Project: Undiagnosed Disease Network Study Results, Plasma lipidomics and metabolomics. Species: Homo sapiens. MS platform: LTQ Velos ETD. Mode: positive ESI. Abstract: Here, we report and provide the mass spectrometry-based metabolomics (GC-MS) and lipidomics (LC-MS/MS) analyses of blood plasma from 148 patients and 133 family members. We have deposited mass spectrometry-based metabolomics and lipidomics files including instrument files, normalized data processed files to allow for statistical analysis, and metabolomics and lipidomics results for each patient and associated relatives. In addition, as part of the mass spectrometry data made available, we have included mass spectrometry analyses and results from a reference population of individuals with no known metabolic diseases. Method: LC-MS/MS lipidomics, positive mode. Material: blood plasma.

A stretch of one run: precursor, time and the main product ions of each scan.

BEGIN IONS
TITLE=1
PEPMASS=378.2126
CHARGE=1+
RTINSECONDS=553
360.2405 100
361.2007 86
99.0389 64
157.0346 55
115.0723 39
248.2092 33
318.2300 33
113.1018 32
101.1408 32
123.1587 29
END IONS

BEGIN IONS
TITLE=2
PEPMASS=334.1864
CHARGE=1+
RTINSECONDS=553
317.1798 100
316.2964 38
215.2494 30
171.0027 26
299.2620 26
101.0587 24
99.1389 21
169.1252 18
157.0735 18
115.1548 18
END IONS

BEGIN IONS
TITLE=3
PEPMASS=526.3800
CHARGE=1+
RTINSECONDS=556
508.4124 100
507.4279 33
184.0654 20
185.0340 9
509.4029 6
526.3875 5
186.0473 5
END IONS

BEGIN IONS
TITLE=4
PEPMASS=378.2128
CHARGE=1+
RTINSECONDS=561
360.3146 100
361.2239 89
99.0862 54
157.0461 43
115.0923 38
318.2908 34
101.1394 33
113.1375 29
123.0822 24
343.0932 24
END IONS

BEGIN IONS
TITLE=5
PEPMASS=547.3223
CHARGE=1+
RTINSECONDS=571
529.4487 100
530.3460 34
487.2273 34
528.6323 31
417.2443 15
489.2478 13
512.2218 12
459.3622 11
503.2773 10
511.3123 9
END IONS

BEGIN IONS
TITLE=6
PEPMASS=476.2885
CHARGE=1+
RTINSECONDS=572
459.3170 100
460.2139 38
441.3553 29
417.2585 20
458.4472 19
419.2550 10
431.1465 10
347.2707 9
389.1837 8
377.2693 7
END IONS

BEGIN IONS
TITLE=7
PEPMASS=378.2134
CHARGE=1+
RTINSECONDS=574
360.2521 100
361.1642 99
157.1143 48
99.0295 47
97.0388 39
115.0888 32
113.1359 28
123.0383 28
359.4135 28
343.2696 26
END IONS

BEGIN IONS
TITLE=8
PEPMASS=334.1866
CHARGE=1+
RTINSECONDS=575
317.1278 100
316.2877 53
169.1675 33
171.1609 28
101.0979 27
141.0881 21
215.2084 21
115.0805 20
274.2010 18
167.1398 17
END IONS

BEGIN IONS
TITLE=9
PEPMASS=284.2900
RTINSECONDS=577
266.2809 100
248.2934 59
267.2680 29
249.2845 16
END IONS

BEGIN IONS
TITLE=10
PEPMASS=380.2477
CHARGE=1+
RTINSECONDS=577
380.2486 100
320.2272 50
338.2379 22
98.9754 8
END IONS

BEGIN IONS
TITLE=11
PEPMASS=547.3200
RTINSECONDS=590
529.5012 100
530.3739 46
528.6945 40
487.2798 28
417.3189 18
489.3573 16
459.3332 11
512.3511 11
503.3363 9
511.4789 8
END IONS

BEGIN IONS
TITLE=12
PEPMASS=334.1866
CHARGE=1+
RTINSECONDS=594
317.2261 100
316.2876 51
169.0625 36
115.0683 29
97.0773 27
113.1255 23
157.0094 19
109.1240 18
171.1003 18
111.0002 16
END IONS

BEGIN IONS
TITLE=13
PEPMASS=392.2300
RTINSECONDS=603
375.2028 100
374.3492 64
280.2336 31
357.3055 30
148.9965 27
113.1357 24
373.3790 20
157.1367 20
97.0267 17
279.2149 17
END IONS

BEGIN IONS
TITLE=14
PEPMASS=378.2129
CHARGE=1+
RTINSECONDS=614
361.2047 100
360.3098 87
99.0601 49
157.1412 28
113.0568 28
141.1009 27
318.1780 26
343.2956 26
248.1887 24
123.0674 22
END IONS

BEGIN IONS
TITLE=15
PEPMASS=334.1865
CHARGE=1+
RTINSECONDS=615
317.1358 100
316.2601 40
97.0008 25
101.0826 24
215.1859 19
167.1627 18
157.0788 16
113.0993 16
115.1476 16
169.1744 16
END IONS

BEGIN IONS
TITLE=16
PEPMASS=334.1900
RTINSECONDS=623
317.1702 100
316.2375 46
157.1210 31
171.1673 23
113.0781 21
169.1512 21
97.1063 20
274.2315 18
149.1010 17
115.1156 17
END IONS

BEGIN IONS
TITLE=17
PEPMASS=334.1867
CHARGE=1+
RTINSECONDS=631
317.1288 100
316.1570 58
171.1586 28
157.0486 26
169.1642 25
101.1156 25
115.0897 24
113.1167 23
109.0583 22
215.1329 21
END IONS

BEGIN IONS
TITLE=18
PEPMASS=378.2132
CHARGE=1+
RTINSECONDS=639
361.1415 100
360.2510 79
99.0741 63
157.0622 61
115.1480 44
113.0427 42
248.1959 36
97.0753 34
123.1161 34
141.1349 23
END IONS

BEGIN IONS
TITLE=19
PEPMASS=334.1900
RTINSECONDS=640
317.1801 100
316.2774 41
157.0187 25
97.0383 21
299.2348 20
171.1300 20
101.1337 20
113.0804 18
215.1892 15
115.1194 15
END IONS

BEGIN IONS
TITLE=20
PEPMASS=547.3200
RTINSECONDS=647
529.4757 100
528.4695 45
530.3605 44
487.2915 17
417.2709 15
459.3166 10
512.4011 10
489.2483 10
503.3915 7
427.2075 6
END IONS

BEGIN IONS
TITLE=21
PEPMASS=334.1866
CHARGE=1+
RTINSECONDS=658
317.2177 100
316.2608 55
215.1084 28
101.0998 25
169.1298 22
115.1351 21
157.0365 20
171.1272 19
113.0523 18
167.1555 16
END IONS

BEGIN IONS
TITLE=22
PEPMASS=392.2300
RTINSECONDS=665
149.0285 100
280.2498 81
375.2060 78
374.3187 61
150.0069 56
279.1183 51
113.1074 39
357.1590 30
262.2265 26
167.0992 25
END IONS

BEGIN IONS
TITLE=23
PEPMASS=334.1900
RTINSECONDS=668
317.1602 100
316.2466 50
299.0283 29
115.1187 27
215.1759 27
101.0326 23
113.1389 20
171.1139 20
167.1790 20
169.1468 17
END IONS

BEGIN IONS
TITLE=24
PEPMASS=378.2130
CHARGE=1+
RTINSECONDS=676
360.1922 100
361.2344 91
99.0401 51
157.0617 42
97.0362 37
123.0076 34
318.1573 32
113.0248 31
115.0634 29
141.0225 29
END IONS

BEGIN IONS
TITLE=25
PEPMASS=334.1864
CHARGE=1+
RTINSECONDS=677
317.1421 100
316.2833 53
171.1189 28
99.0827 27
97.0669 26
169.1366 26
113.0566 23
299.1854 20
215.1722 20
111.0689 19
END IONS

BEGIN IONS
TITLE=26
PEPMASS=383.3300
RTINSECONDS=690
383.3349 100
365.2473 14
295.1507 4
323.2047 4
253.1648 4
123.0611 2
251.1013 2
137.1499 2
347.3121 2
239.2224 2
END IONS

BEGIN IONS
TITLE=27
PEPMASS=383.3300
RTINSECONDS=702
365.2803 100
323.2092 70
253.1383 32
295.1484 28
347.2974 15
337.2911 14
137.1223 13
123.0646 12
324.2654 12
267.1639 12
END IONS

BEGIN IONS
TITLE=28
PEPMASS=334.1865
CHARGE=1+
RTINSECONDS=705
317.1450 100
316.2846 64
101.0973 36
97.1220 36
171.0791 30
169.0840 27
115.0987 24
167.0959 21
113.1105 19
274.2440 17
END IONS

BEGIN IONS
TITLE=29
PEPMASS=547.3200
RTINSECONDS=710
529.4998 100
530.3504 34
528.6165 26
487.2767 18
489.2834 14
417.3277 13
512.0386 12
459.3183 10
503.3065 6
303.2767 4
END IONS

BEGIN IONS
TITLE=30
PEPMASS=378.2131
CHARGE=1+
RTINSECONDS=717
378.2111 100
361.1192 69
360.2593 59
157.0605 44
99.0203 40
97.1135 26
248.1971 22
113.0109 22
123.1622 20
141.0242 16
END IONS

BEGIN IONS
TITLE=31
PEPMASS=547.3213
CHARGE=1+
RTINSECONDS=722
529.4780 100
530.4482 42
528.4977 20
487.3179 19
489.2891 15
417.2605 13
512.2546 12
503.1842 9
459.4203 8
511.2301 8
END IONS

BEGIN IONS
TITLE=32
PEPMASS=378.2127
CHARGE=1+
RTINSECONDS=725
360.3151 100
361.2548 90
99.0310 65
157.0562 49
97.1277 44
123.0795 41
115.0622 38
113.0314 37
248.3069 35
141.0731 34
END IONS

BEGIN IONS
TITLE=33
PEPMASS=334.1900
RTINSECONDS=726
317.1052 100
316.2177 54
101.0429 35
97.0832 28
171.0498 25
115.1082 24
215.1216 23
113.1245 22
169.1570 22
99.0692 21
END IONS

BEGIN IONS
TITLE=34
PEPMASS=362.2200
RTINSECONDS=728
345.1983 100
344.2623 32
99.0731 15
157.1208 13
113.0878 13
97.0824 13
101.1393 12
327.1610 10
115.1029 9
302.1918 8
END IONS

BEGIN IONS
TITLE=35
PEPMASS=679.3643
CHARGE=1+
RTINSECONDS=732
661.4216 100
549.3746 83
662.3837 63
265.2961 39
479.3551 38
670.8160 37
643.3598 36
493.4068 28
363.0395 28
597.4944 27
END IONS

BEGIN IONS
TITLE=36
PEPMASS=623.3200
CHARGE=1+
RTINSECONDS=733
623.3179 100
434.1583 74
433.1551 49
435.1609 11
244.9980 9
147.1172 9
377.0923 9
378.0960 7
148.1205 5
295.1100 4
END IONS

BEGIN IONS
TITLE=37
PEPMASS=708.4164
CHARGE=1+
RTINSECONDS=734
621.4557 100
691.5206 59
690.6216 56
648.6042 31
673.5745 27
672.6141 24
577.3608 22
649.4187 19
632.3568 18
678.5488 18
END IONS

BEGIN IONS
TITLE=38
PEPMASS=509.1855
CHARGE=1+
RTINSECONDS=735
453.1149 100
223.0246 13
279.1081 9
397.0258 5
END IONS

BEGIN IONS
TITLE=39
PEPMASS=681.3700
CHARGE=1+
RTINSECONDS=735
262.2534 100
263.2574 19
250.2543 9
237.1129 8
177.0895 8
622.3163 7
193.0835 7
195.1013 7
673.3491 6
179.9415 6
END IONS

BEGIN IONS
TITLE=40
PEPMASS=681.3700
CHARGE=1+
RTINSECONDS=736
622.4080 100
500.5648 89
621.3679 84
663.5530 52
262.2579 49
551.3896 45
501.4884 36
639.4308 29
662.9095 28
437.0845 22
END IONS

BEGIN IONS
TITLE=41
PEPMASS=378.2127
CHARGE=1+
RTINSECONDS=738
360.2673 100
361.2559 96
99.0605 60
157.0092 53
113.0864 42
318.1560 36
248.1009 35
111.1349 31
343.1159 28
141.0503 25
END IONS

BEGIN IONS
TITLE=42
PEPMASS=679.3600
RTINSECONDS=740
661.5388 100
662.5071 87
619.1843 43
671.1358 39
435.4352 33
660.7999 33
549.4901 30
507.4242 29
579.3818 27
533.3634 27
END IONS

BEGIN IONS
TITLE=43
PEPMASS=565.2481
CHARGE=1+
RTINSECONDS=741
509.2024 100
335.1536 18
271.1958 10
547.3984 9
453.1695 7
215.1721 5
279.1260 5
241.1897 4
END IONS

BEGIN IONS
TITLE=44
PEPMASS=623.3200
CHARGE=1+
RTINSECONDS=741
623.3179 100
434.1582 51
433.1550 34
435.1608 12
147.1172 6
244.9980 6
378.0964 5
377.0923 5
148.1208 3
296.1135 3
END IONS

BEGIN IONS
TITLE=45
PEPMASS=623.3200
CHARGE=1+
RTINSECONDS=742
567.3154 100
566.3223 46
511.2380 27
510.2538 20
272.2726 12
434.1870 11
336.2124 11
271.2512 9
335.1865 8
433.1992 8
END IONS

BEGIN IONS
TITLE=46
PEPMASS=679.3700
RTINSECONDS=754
661.3237 100
662.5424 68
549.2886 45
619.5001 35
621.4702 24
591.3722 20
491.2112 16
547.0726 15
579.2911 14
461.2922 12
END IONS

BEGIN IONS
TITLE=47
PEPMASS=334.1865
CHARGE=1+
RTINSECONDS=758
317.2147 100
316.2322 59
157.1505 28
169.1176 24
299.1478 24
171.1487 22
101.0483 22
115.1345 22
123.0319 19
111.1039 17
END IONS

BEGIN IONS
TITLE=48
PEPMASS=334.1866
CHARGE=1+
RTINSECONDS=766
317.1861 100
316.2095 63
97.0534 23
167.1497 23
171.2061 20
169.0803 20
215.1308 18
111.0902 17
109.0684 16
113.0110 15
END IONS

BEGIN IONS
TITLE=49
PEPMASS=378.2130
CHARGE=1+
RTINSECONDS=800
361.1703 100
360.2401 93
99.0224 58
157.0947 52
113.0840 37
97.0641 35
248.2856 33
141.1713 32
115.0907 32
318.3034 31
END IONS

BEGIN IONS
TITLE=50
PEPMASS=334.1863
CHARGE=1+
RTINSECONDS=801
317.1774 100
316.1836 61
101.1102 25
169.1573 24
97.1167 23
113.1000 22
115.1184 21
99.0699 19
215.2264 18
171.1580 18
END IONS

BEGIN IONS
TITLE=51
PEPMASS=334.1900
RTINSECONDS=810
317.2212 100
316.2235 47
171.1875 30
215.2633 20
157.1230 18
299.2634 16
115.0740 16
109.1173 16
169.1093 15
257.2442 11
END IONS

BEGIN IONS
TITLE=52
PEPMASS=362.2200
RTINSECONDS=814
345.1653 100
99.1181 20
327.0659 19
113.1552 16
157.0623 15
115.1362 12
97.1162 11
302.0309 11
123.1391 10
243.2113 7
END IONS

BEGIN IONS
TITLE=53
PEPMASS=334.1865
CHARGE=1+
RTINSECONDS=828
317.1156 100
316.2690 58
299.0761 26
97.0443 24
157.0642 23
171.1214 22
215.2077 22
169.0956 20
101.1159 19
99.0640 18
END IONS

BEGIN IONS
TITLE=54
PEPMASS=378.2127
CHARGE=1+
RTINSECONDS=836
361.1837 100
360.2653 76
99.0456 50
157.0843 43
97.0348 34
115.0689 31
343.2260 30
248.2383 27
113.1193 27
123.0847 24
END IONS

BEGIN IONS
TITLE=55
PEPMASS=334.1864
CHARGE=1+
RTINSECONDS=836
317.2474 100
316.2583 52
169.1334 27
101.0659 27
215.2053 25
97.0780 25
99.0746 24
113.1128 24
149.1041 18
157.1525 17
END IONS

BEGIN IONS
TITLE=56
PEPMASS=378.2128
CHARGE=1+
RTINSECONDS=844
361.1458 100
360.2047 87
99.1051 60
115.1081 40
113.0025 37
157.1285 35
343.2781 27
141.0307 27
318.2573 24
101.1148 24
END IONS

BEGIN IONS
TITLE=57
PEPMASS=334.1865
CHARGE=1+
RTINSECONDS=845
317.1461 100
316.1528 55
215.2026 29
97.0382 25
115.0976 25
171.1796 20
101.0859 19
169.1377 16
157.0305 16
167.1245 16
END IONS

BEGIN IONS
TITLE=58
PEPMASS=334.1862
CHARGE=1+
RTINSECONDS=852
317.1033 100
316.2788 68
101.1364 39
169.1211 27
171.1084 26
99.0588 22
115.1198 18
156.9931 18
167.0802 18
215.1188 17
END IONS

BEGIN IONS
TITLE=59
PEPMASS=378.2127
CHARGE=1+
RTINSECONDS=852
361.1434 100
360.3084 84
98.9927 55
157.1596 45
115.0228 40
248.1037 32
114.1169 30
97.0337 29
123.0726 28
113.0006 24
END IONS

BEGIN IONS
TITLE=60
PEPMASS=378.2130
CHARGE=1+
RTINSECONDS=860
360.2585 100
361.2515 78
157.1422 48
99.0525 48
318.0833 36
248.1100 33
115.0341 33
111.0980 31
141.1209 27
97.0733 27
END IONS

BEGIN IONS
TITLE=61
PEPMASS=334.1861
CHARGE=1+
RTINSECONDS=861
317.1795 100
316.1949 42
97.0587 40
171.1233 29
169.1659 25
215.1640 24
115.1409 23
299.1230 22
113.1142 21
99.1313 18
END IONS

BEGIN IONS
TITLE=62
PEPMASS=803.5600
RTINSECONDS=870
219.1747 100
220.1779 76
184.0735 41
221.1814 18
END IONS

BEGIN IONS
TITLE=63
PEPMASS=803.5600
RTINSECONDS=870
219.1364 100
220.1249 81
786.5872 56
785.8698 29
221.1692 21
784.9966 15
730.5181 11
729.6876 6
203.0970 6
673.4410 4
END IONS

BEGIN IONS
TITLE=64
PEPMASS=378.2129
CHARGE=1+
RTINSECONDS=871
360.3390 100
361.2008 77
98.9960 62
157.1370 55
115.1112 39
318.1285 33
343.1985 26
123.0850 23
141.0743 21
248.2071 21
END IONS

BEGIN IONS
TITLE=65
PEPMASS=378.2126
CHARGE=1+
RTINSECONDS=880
361.2115 100
360.3552 95
157.0511 58
99.0706 56
115.0964 41
343.2485 35
113.0838 33
97.1054 26
101.1145 24
139.1056 24
END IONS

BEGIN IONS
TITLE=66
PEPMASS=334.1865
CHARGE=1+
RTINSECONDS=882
317.1898 100
316.2075 56
97.0907 30
171.1623 28
113.0811 27
215.0869 25
101.0243 22
99.0322 22
169.1689 21
274.1756 17
END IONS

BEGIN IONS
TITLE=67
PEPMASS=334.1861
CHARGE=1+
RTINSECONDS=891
317.0825 100
316.2141 77
97.1362 41
215.1716 32
101.1262 26
169.1536 23
115.1469 22
171.1430 19
167.1521 19
99.1313 19
END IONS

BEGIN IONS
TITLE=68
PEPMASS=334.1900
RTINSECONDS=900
317.1433 100
316.1475 37
215.1040 23
169.1210 22
167.1650 21
113.1097 19
97.0956 19
171.1353 18
299.2300 18
101.1295 17
END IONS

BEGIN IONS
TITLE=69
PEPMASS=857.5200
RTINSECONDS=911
282.9807 100
597.4919 85
575.5007 35
615.5013 7
END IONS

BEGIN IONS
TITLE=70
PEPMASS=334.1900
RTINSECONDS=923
317.1698 100
316.2718 54
101.1201 31
169.0818 29
171.2090 27
113.1141 26
115.1323 25
299.1638 23
215.1711 21
157.1578 20
END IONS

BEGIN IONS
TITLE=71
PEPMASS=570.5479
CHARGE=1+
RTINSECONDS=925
272.3339 100
553.4730 63
225.2246 46
254.2887 17
496.5937 16
328.3493 15
552.6352 13
311.3365 8
135.1027 8
535.3607 7
END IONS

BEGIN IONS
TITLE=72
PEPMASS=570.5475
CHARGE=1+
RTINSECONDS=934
272.3005 100
225.1879 44
553.4030 25
254.2622 17
496.5319 17
271.3094 7
135.0886 6
552.4442 5
207.2441 5
311.3140 4
END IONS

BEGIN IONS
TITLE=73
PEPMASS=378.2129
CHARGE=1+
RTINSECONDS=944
361.1868 100
360.3020 76
99.1363 39
157.0710 35
115.0690 28
318.2151 25
97.0429 24
248.2247 20
113.1127 17
123.1563 17
END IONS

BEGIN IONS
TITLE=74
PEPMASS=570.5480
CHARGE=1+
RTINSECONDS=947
272.3067 100
225.2164 48
553.4295 24
514.3321 23
254.2934 19
328.3568 17
496.5577 14
135.1022 9
552.4197 5
137.1478 5
END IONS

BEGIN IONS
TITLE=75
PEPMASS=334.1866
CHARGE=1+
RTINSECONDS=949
317.2438 100
101.0277 38
171.0065 36
97.1099 35
215.1360 35
299.1986 29
113.0247 27
166.9938 24
99.0748 24
169.0934 24
END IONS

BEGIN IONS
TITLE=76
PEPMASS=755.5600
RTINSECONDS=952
184.0737 100
570.5481 68
185.0772 11
638.4528 10
697.5262 4
514.4601 4
END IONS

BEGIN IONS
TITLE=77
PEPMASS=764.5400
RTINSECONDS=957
194.9791 100
592.6233 100
570.6461 71
610.6715 9
522.3757 5
746.6779 5
591.7231 4
END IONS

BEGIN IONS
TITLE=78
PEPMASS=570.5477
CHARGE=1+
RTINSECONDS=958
272.2751 100
225.1895 50
254.2934 19
328.3429 15
496.5037 13
135.0643 8
271.2796 7
149.1633 6
553.4240 6
514.4948 5
END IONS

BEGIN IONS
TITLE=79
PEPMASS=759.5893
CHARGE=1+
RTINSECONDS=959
741.5858 100
700.5596 94
699.4196 78
701.4438 72
504.1540 63
281.0366 56
742.6431 46
503.0358 44
282.0474 31
629.4981 30
END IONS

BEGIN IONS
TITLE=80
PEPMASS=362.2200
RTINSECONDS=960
345.1992 100
344.3176 40
99.0996 19
157.1645 14
96.9932 14
302.2752 12
113.1340 12
327.1561 12
123.1252 10
243.1174 10
END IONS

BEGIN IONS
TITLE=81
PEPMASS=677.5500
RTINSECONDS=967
184.0315 100
185.0374 32
659.5889 14
186.0197 13
END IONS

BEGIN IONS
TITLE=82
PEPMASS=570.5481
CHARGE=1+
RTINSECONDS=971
553.4532 100
272.3197 36
225.2693 20
552.5289 18
311.2608 14
254.3029 9
371.3341 9
328.3886 9
535.5186 8
478.4706 7
END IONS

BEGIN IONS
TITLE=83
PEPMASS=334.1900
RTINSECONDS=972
317.2436 100
316.2735 65
215.1093 27
99.0812 18
113.1055 18
97.0574 18
157.0881 17
171.1550 15
168.9987 15
115.1032 14
END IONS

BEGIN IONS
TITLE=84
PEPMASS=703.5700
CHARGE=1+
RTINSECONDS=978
184.0727 100
185.0503 19
684.6144 12
685.6172 6
END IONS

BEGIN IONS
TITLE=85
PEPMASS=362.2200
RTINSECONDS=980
345.1521 100
344.2034 28
99.0909 16
157.0610 13
115.0475 13
111.1157 11
243.1929 11
101.0769 10
97.0693 10
231.2281 10
END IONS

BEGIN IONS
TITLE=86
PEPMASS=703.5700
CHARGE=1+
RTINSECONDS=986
184.0742 100
185.0570 25
685.6091 11
186.0460 7
684.5999 6
END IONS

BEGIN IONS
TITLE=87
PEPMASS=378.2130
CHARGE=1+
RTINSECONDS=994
361.1901 100
360.2642 90
99.0018 63
157.1374 48
97.0929 33
115.1422 32
318.2804 26
101.1402 25
111.0865 25
113.0719 24
END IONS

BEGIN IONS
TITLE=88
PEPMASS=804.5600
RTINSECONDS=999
184.0096 100
744.4963 18
804.5539 12
745.5264 10
787.6190 9
END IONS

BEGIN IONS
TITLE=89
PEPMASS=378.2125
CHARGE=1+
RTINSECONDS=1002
360.3530 100
361.2498 91
115.1533 46
97.0442 45
157.1547 41
248.2123 38
318.1976 34
343.2775 32
113.0507 27
111.1362 23
END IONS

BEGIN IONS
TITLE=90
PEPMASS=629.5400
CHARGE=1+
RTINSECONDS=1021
342.2958 100
341.3366 83
343.2776 18
629.5424 7
269.2511 7
270.2392 6
END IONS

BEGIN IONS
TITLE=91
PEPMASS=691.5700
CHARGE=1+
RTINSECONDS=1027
184.0738 100
185.0773 27
186.0780 11
END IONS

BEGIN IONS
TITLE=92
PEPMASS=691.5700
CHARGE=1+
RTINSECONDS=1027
184.0372 100
185.0437 27
673.6359 12
186.0516 9
593.5150 5
672.6614 4
END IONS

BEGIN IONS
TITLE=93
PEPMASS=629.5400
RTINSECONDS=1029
342.3008 100
341.3169 69
343.3045 29
629.5311 11
270.2307 7
269.1977 6
END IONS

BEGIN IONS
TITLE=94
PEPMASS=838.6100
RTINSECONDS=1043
653.6655 100
780.7106 31
778.7017 12
779.7357 5
END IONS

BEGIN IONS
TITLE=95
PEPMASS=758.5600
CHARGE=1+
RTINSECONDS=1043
184.0653 100
185.0227 22
186.0652 6
END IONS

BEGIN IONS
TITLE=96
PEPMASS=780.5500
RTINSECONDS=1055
184.0752 100
720.5968 97
721.5654 32
719.7596 13
596.5560 11
597.5652 4
END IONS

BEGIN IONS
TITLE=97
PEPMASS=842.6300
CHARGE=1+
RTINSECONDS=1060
804.6356 100
805.7023 29
784.6332 27
783.6776 11
502.4139 5
824.6746 5
END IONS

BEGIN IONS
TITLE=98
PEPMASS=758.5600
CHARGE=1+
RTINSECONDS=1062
184.0428 100
185.0445 22
186.0337 6
END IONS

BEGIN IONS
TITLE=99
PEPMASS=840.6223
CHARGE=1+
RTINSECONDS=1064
782.7714 100
781.4894 56
755.7335 18
502.4498 14
804.8124 12
808.6900 11
822.8281 9
805.7034 8
657.5939 7
655.7190 5
END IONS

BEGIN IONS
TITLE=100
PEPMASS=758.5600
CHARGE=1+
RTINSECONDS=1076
184.0571 100
185.0490 21
186.0482 5
END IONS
